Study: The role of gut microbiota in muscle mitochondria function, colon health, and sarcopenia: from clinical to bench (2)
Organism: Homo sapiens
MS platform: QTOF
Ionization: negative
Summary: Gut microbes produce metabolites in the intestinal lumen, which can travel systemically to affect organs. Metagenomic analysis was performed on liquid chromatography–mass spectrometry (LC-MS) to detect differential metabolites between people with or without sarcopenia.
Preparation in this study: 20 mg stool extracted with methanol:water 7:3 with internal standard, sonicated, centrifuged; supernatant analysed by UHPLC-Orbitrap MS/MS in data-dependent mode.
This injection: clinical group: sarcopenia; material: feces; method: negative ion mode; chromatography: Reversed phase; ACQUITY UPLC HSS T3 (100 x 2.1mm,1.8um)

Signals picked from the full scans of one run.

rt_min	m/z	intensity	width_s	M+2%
4.03	198.907	4.2e2	2	-
4.03	243.897	3.7e2	3	-
4.03	395.131	3.4e2	2	-
4.03	209.045	3.0e2	2	-
4.03	168.888	2.9e2	3	-
4.04	193.050	1.1e3	3	-
4.04	220.847	4.4e2	3	-
4.04	201.888	3.8e2	4	-
4.04	119.947	2.7e2	2	-
4.04	321.101	9.1e2	3	-
4.04	361.126	6.0e2	3	-
4.04	263.059	5.5e2	3	-
4.05	357.097	3.5e2	2	-
4.06	359.112	7.0e2	4	-
4.06	406.112	5.5e2	3	-
4.06	380.902	5.4e2	3	-
4.06	99.926	3.0e2	7	-
4.07	378.155	9.3e2	3	-
4.07	505.207	9.1e2	3	-
4.07	439.113	5.9e2	3	-
4.07	375.100	5.6e2	3	-
4.07	129.056	5.3e2	6	-
4.07	365.113	4.8e2	2	-
4.07	327.088	3.5e2	2	-
4.07	377.113	3.1e2	3	-
4.07	362.054	3.0e2	3	-
4.07	381.108	2.9e2	3	-
4.07	364.907	2.9e2	2	-
4.08	330.928	1.5e3	3	-
4.08	130.066	1.4e3	3	-
4.08	421.103	1.4e3	3	-
4.08	265.046	1.4e3	4	-
4.08	125.874	1.3e3	6	-
4.08	116.051	1.2e3	4	-
4.08	190.051	1.2e3	3	-
4.08	132.046	1.0e3	4	-
4.08	437.097	9.5e2	3	-
4.08	363.098	8.6e2	3	-
4.08	218.045	8.5e2	3	-
4.08	405.108	8.1e2	3	-
4.08	191.046	7.9e2	5	-
4.08	409.139	7.1e2	2	-
4.08	172.040	6.9e2	3	-
4.08	142.066	6.5e2	4	-
4.08	347.103	5.9e2	3	-
4.08	328.042	4.7e2	3	-
4.08	131.038	4.5e2	2	-
4.08	286.069	4.1e2	2	-
4.08	256.038	3.9e2	3	-
4.08	983.990	3.7e2	23	-
4.08	468.103	3.3e2	2	-
4.08	319.108	3.3e2	2	-
4.08	435.083	3.1e2	3	-
4.08	344.926	2.9e2	2	-
4.09	349.118	1.5e3	3	-
4.09	407.123	1.0e3	3	-
4.09	236.056	9.9e2	3	-
4.09	127.871	8.4e2	8	-
4.09	186.056	8.2e2	4	-
4.09	289.044	6.6e2	4	-
4.09	262.025	6.0e2	3	-
4.09	324.016	6.0e2	3	-
4.09	234.041	5.3e2	3	-
4.09	275.056	4.6e2	2	-
4.09	160.040	3.8e2	2	-
4.09	153.019	6.3e2	4	-
4.09	427.915	5.9e2	3	-
4.09	151.004	4.8e2	3	-
4.09	429.913	3.6e2	2	-
4.10	567.313	9.8e2	3	-
4.10	125.025	9.1e2	4	-
4.10	463.891	7.9e2	3	-
4.10	465.888	7.4e2	4	-
4.10	121.029	5.1e2	3	-
4.10	177.019	4.1e2	4	-
4.10	187.098	4.0e2	9	-
4.10	401.016	3.5e2	2	-
4.11	245.139	7.7e2	2	-
4.11	136.077	3.1e2	3	-
4.12	305.065	1.3e3	3	-
4.12	297.040	7.6e2	5	-
4.13	299.056	6.7e2	5	-
4.13	319.129	6.2e2	4	-
4.13	371.136	4.1e2	4	-
4.13	335.161	1.1e3	5	-
4.13	259.145	9.4e2	5	-
4.13	201.025	3.2e2	4	-
4.13	271.156	2.6e2	5	-
4.13	1036.990	2.4e2	3	-
4.14	303.134	7.2e2	5	-
4.14	163.041	3.9e2	2	-
4.14	256.822	2.6e2	3	-
4.15	189.957	4.2e2	54	-
4.15	667.138	4.1e2	2	-
4.16	734.045	6.3e2	2	-
4.16	770.021	6.1e2	2	-
4.16	772.017	5.6e2	2	-
4.16	654.164	5.5e2	2	-
4.16	195.029	4.2e2	5	-
4.16	736.041	3.8e2	2	-
